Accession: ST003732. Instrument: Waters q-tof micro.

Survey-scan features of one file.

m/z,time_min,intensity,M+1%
757.558,4.89,6.7e3,-
840.575,4.89,6.1e3,-
799.545,4.89,3.9e3,-
778.568,4.89,3.5e3,49
876.569,4.89,3.2e3,-
786.440,4.89,1.3e3,-
819.613,4.89,2.9e3,-
847.616,4.89,1.6e3,-
836.534,4.89,1.5e3,63
850.631,4.90,9.9e3,-
889.648,4.90,3.9e3,45
806.567,4.90,2.1e3,64
626.518,4.90,3.6e3,-
846.639,4.90,3.1e3,-
740.558,4.90,2.6e3,34
844.649,4.90,2.1e3,61
818.589,4.91,2.8e3,-
751.598,4.91,1.4e3,-
773.588,4.91,7.3e3,-
819.625,4.91,1.4e3,-
839.628,4.91,5.8e3,-
847.644,4.91,1.5e3,-
793.551,4.92,2.4e3,-
552.507,4.92,1.6e3,-
806.509,4.93,4.9e3,44
787.524,4.93,1.5e3,111
809.651,4.93,7.5e3,-
769.000,4.93,5.7e3,-
812.518,4.93,2.4e3,-
115.264,4.93,1.5e3,-
863.636,4.93,8.4e3,-
551.505,4.93,3.7e3,-
784.634,4.93,1.8e3,-
914.654,4.93,1.3e3,-
816.623,4.94,1.9e3,-
807.503,4.94,2.0e3,61
810.662,4.95,3.0e3,-
800.603,4.95,2.2e3,-
783.641,4.95,1.7e3,-
813.527,4.95,1.6e3,-
788.515,4.95,1.3e3,-
778.580,4.96,3.0e3,-
762.511,4.96,2.8e3,-
688.528,4.96,5.8e3,44
714.539,4.96,2.1e3,46
754.585,4.96,1.4e3,-
756.498,4.96,3.1e3,-
802.572,4.97,4.2e3,-
819.607,4.97,4.2e3,-
756.488,4.97,2.3e3,32
785.638,4.97,1.4e3,-
806.595,4.97,1.3e3,-
782.500,4.97,2.1e3,62
710.589,4.97,1.9e3,-
313.274,4.97,1.5e3,-
818.604,4.98,8.0e3,64
763.516,4.98,1.3e3,-
658.540,4.98,4.5e3,46
728.599,4.98,2.1e3,69
606.549,4.98,1.8e3,-
917.620,4.98,1.5e3,-
657.584,4.98,4.2e3,39
684.556,4.98,3.2e3,-
848.643,4.98,2.3e3,-
706.566,4.98,1.3e3,-
728.562,4.99,5.7e3,42
635.538,4.99,3.0e3,-
814.546,4.99,2.0e3,66
841.579,4.99,1.8e3,-
729.587,4.99,2.7e3,23
757.616,4.99,2.4e3,-
537.536,5.00,6.9e3,50
858.596,5.00,5.5e3,52
736.570,5.00,3.1e3,-
764.553,5.00,2.9e3,54
861.611,5.00,2.9e3,-
844.628,5.00,2.6e3,-
817.570,5.00,1.8e3,-
508.281,5.00,1.6e3,-
841.569,5.00,1.4e3,-
846.630,5.00,6.8e3,-
636.545,5.00,1.8e3,-
149.023,5.00,1.8e3,-
685.554,5.00,1.5e3,-
703.573,5.00,1.5e3,-
842.594,5.01,4.6e3,35
773.600,5.01,4.4e3,-
637.552,5.01,1.7e3,-
792.544,5.01,5.1e3,-
806.569,5.01,3.9e3,-
876.641,5.01,2.1e3,69
850.566,5.02,3.9e3,59
800.540,5.02,3.2e3,-
781.579,5.02,2.5e3,-
512.313,5.03,7.8e3,33
850.630,5.03,7.5e3,-
389.305,5.03,5.6e3,31
756.562,5.03,4.8e3,-
870.678,5.03,1.4e3,-
364.261,5.03,9.0e3,21
